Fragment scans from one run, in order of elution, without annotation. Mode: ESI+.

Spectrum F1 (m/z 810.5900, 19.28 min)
Mass: 184.0517; 185.0501; 750.6041
RA: 100; 16; 15

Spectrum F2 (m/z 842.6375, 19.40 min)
Mass: 659.5020; 184.0734; 146.9821; 637.5203; 783.4980; 618.1543
RA: 100; 44; 30; 15; 9; 4

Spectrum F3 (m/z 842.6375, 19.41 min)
Mass: 783.5138; 784.5965; 659.5522
RA: 100; 46; 10

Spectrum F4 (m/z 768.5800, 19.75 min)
Mass: 184.0735; 185.0251; 527.3483; 526.3583
RA: 100; 19; 8; 4

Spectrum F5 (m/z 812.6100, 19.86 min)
Mass: 184.0104; 185.0482
RA: 100; 19

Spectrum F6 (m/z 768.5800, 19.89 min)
Mass: 184.0269; 185.0361; 527.3428; 186.0400; 528.3530; 709.5216
RA: 100; 21; 7; 6; 5; 4

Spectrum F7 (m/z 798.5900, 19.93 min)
Mass: 184.0441; 185.0332; 754.5543; 755.5612
RA: 100; 19; 8; 4

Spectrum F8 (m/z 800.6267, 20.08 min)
Mass: 742.6841; 184.0564; 741.7308; 185.0497; 464.4332; 771.4510
RA: 100; 21; 8; 5; 5; 4

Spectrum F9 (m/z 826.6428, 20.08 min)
Mass: 767.6276; 768.6000; 808.8431; 184.1347; 766.7721; 463.9304; 643.5522; 462.4467; 809.7003; 796.8527
RA: 100; 57; 23; 23; 20; 14; 13; 11; 10; 10

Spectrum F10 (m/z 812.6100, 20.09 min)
Mass: 184.0775; 185.0470; 752.6008; 753.5863; 769.5444
RA: 100; 17; 16; 10; 4

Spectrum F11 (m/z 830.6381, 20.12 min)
Mass: 647.5612; 184.0736; 771.5542; 146.9817; 647.4300; 185.0777; 646.5506; 552.8027; 543.2525; 418.4074
RA: 100; 69; 29; 17; 9; 9; 8; 5; 4; 4

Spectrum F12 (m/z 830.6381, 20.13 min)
Mass: 771.6764; 772.6904; 647.7159; 770.8041; 790.6956; 794.8611
RA: 100; 25; 12; 8; 6; 5

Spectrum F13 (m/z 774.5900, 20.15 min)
Mass: 184.0739; 185.0383; 390.2761; 186.0634; 385.2487
RA: 100; 24; 17; 6; 4

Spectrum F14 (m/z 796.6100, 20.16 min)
Mass: 184.0738; 736.5399; 184.9859; 737.5206
RA: 100; 21; 15; 6

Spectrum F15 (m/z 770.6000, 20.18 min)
Mass: 184.0756; 185.0461; 186.0619
RA: 100; 22; 7

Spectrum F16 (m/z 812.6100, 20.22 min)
Mass: 184.0839; 185.0374
RA: 100; 17

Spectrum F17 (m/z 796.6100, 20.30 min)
Mass: 184.0677; 185.0580
RA: 100; 18

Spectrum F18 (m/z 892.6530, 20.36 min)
Mass: 834.6838; 761.7414; 833.6952
RA: 100; 11; 6

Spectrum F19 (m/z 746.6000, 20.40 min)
Mass: 184.1061; 703.4992; 185.0593; 605.5735; 186.0264; 623.5522
RA: 100; 65; 26; 11; 7; 6

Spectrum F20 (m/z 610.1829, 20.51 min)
Mass: 355.0708; 221.0849; 285.0101; 281.0516; 400.9856; 149.0452; 299.0623; 266.9998; 415.0375; 239.0954
RA: 100; 30; 22; 20; 14; 14; 13; 10; 10; 9

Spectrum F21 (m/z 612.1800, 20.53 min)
Mass: 357.0683; 355.0706; 356.0712; 221.0847; 149.0450; 285.0099; 281.0515; 402.9831; 287.0071; 223.0813
RA: 100; 73; 51; 37; 26; 22; 20; 20; 17; 16

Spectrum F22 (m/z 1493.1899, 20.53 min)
Mass: 944.7111; 945.7041; 761.6405; 732.6739; 943.6766; 760.6381; 731.6979; 762.6448; 733.7571; 775.7029
RA: 100; 76; 71; 52; 47; 42; 36; 34; 29; 12

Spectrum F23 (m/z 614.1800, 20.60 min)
Mass: 357.0685; 359.0665; 358.0688; 287.0071; 223.0815; 221.0847; 356.0714; 149.0452; 283.0483; 355.0708
RA: 100; 65; 51; 35; 34; 30; 29; 27; 25; 22

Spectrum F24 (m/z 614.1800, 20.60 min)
Mass: 357.1059; 359.0814; 358.1184; 356.1348; 355.1145; 581.1562; 597.1423; 283.1349; 373.1377; 223.0850
RA: 100; 73; 52; 29; 21; 11; 11; 6; 5; 5

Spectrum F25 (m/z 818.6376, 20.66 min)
Mass: 760.7139; 184.1049; 759.7235
RA: 100; 17; 13

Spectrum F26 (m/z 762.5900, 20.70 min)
Mass: 184.0251; 185.0634; 186.0451
RA: 100; 27; 10

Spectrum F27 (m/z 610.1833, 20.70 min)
Mass: 355.0703; 221.0845; 285.0097; 281.0512; 299.0619; 149.0449; 400.9849; 266.9994; 239.0950; 415.0368
RA: 100; 31; 21; 19; 15; 15; 15; 10; 10; 10

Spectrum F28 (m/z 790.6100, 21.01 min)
Mass: 184.0737; 185.0773; 186.0780; 187.0814
RA: 100; 42; 39; 8

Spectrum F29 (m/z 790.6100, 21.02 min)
Mass: 184.0767; 185.0536; 186.0600; 187.1296
RA: 100; 43; 36; 9

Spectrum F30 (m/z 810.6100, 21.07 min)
Mass: 184.0735; 626.5204; 146.9819; 750.5135; 627.5251; 751.5169; 604.5389
RA: 100; 16; 16; 10; 9; 9; 4

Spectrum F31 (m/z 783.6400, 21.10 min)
Mass: 184.0547; 724.6785; 765.7852; 723.7222; 185.0770
RA: 100; 16; 12; 7; 4

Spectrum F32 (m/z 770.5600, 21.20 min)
Mass: 184.0735; 629.5426; 342.3089; 341.3053; 343.3118; 146.9816; 95.0854
RA: 100; 30; 19; 13; 11; 4; 4

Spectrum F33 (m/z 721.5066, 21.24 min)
Mass: 184.0836; 185.1749; 597.5657; 186.1187; 661.4879; 703.6436; 575.4567; 591.4207; 663.5663; 704.5448
RA: 100; 28; 15; 9; 8; 7; 5; 5; 4; 4

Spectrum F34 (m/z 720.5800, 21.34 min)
Mass: 184.0641; 185.0340; 720.5704; 186.0306; 479.4216
RA: 100; 23; 11; 7; 4

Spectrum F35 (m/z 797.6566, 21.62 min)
Mass: 184.0608; 779.6827; 185.0290; 737.5711; 738.5575
RA: 100; 14; 7; 6; 6

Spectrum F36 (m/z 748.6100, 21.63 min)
Mass: 184.0394; 185.0237; 186.0442
RA: 100; 19; 5

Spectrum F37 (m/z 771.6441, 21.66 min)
Mass: 184.0768; 711.6849; 753.7443; 712.7050
RA: 100; 15; 12; 4

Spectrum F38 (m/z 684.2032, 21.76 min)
Mass: 341.0184; 359.0289; 355.0706; 221.0848; 429.0891; 149.0451; 225.0434; 281.0515; 285.0100; 400.9854
RA: 100; 79; 70; 48; 41; 30; 29; 18; 17; 17

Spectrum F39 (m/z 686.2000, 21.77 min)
Mass: 343.0160; 341.0183; 361.0267; 359.0288; 357.0683; 221.0846; 355.0704; 342.0185; 149.0450; 431.0872
RA: 100; 97; 83; 75; 71; 69; 60; 57; 56; 52

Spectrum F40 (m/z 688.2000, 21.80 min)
Mass: 343.0156; 361.0268; 357.0678; 149.0451; 345.0140; 221.0844; 342.0178; 344.0159; 341.0189; 223.0806
RA: 100; 81; 56; 52; 46; 45; 45; 40; 34; 34

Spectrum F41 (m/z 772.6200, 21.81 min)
Mass: 184.0458; 631.6056; 185.0551; 630.6488
RA: 100; 11; 10; 5

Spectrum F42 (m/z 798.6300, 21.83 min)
Mass: 184.0753; 185.0301
RA: 100; 15

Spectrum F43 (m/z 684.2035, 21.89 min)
Mass: 341.0185; 359.0290; 355.0707; 221.0849; 429.0892; 225.0433; 149.0451; 285.0102; 281.0515; 400.9854
RA: 100; 79; 68; 45; 41; 29; 28; 18; 17; 15

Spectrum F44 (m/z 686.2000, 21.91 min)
Mass: 343.0161; 341.0179; 361.0270; 359.0289; 221.0849; 357.0684; 149.0450; 355.0703; 342.0180; 225.0436
RA: 100; 99; 87; 81; 79; 69; 69; 57; 50; 45

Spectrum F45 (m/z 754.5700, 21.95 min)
Mass: 393.2910; 392.3133; 394.2943; 736.6111; 362.2933; 363.2681; 361.2563; 735.6652; 754.5679
RA: 100; 64; 56; 41; 21; 14; 14; 7; 5

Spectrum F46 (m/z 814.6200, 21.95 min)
Mass: 184.0768; 185.0572; 691.5856
RA: 100; 18; 5

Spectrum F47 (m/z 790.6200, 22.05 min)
Mass: 184.0536; 185.0717; 790.6284; 747.5695
RA: 100; 17; 13; 8

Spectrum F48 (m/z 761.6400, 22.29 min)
Mass: 184.0498; 185.0591; 743.8318; 186.1058
RA: 100; 29; 18; 9

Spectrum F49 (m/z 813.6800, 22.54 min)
Mass: 184.0835; 185.0473; 795.8278; 794.7303; 186.0877; 753.6044
RA: 100; 20; 17; 9; 6; 6

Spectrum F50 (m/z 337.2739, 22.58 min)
Mass: 337.2765; 263.2180; 245.2216; 319.2348; 163.1302; 149.1105; 95.0980; 109.1354; 121.0646; 81.1121
RA: 100; 18; 14; 8; 5; 4; 4; 4; 4; 4

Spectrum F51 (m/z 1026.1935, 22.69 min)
Mass: 728.9243; 149.0450; 594.9391; 221.0848; 460.9518; 654.9027; 534.9727; 400.9852; 742.9731; 225.0434
RA: 100; 70; 52; 47; 35; 34; 34; 27; 26; 20

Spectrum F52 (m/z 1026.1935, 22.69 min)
Mass: 993.1652; 1009.1902; 905.1420
RA: 100; 28; 15

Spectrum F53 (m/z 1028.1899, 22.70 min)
Mass: 995.1964; 1011.1931; 907.1806; 994.0889
RA: 100; 27; 12; 6

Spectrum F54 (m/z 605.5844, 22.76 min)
Mass: 588.6279; 570.6687; 299.2970; 346.4128; 345.7092; 587.2479
RA: 100; 64; 56; 46; 4; 4

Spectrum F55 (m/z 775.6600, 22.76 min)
Mass: 184.0643; 185.0249; 756.7328; 757.8015; 186.1240
RA: 100; 22; 12; 11; 5

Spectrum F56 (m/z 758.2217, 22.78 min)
Mass: 281.0513; 299.0620; 341.0182; 149.0450; 415.0372; 359.0288; 221.0847; 355.0705; 225.0433; 429.0888
RA: 100; 74; 70; 61; 58; 55; 52; 47; 29; 18

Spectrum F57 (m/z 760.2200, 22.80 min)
Mass: 281.0514; 149.0450; 299.0621; 341.0184; 221.0847; 283.0483; 417.0354; 359.0288; 343.0161; 282.0521
RA: 100; 100; 72; 58; 56; 47; 46; 44; 41; 40

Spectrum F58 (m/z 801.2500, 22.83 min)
Mass: 184.0558; 185.0587; 782.7394
RA: 100; 17; 17

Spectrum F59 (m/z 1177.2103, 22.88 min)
Mass: 1143.2114; 1129.2698; 1041.0986; 1128.6678; 1161.1761; 1142.2583; 1145.2695; 1071.2177; 1054.7095; 953.2567
RA: 100; 60; 34; 14; 12; 12; 9; 8; 8; 6

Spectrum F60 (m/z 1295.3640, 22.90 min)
Mass: 1261.5162; 1260.7770; 1260.0228; 357.2036; 429.2156; 341.0150; 327.0805; 504.3045; 1214.5416; 1251.1310
RA: 100; 53; 28; 25; 24; 21; 17; 16; 15; 15

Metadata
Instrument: LTQ Velos ETD
Method: LC-MS/MS lipidomics, positive mode
Run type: pooled QC
Project: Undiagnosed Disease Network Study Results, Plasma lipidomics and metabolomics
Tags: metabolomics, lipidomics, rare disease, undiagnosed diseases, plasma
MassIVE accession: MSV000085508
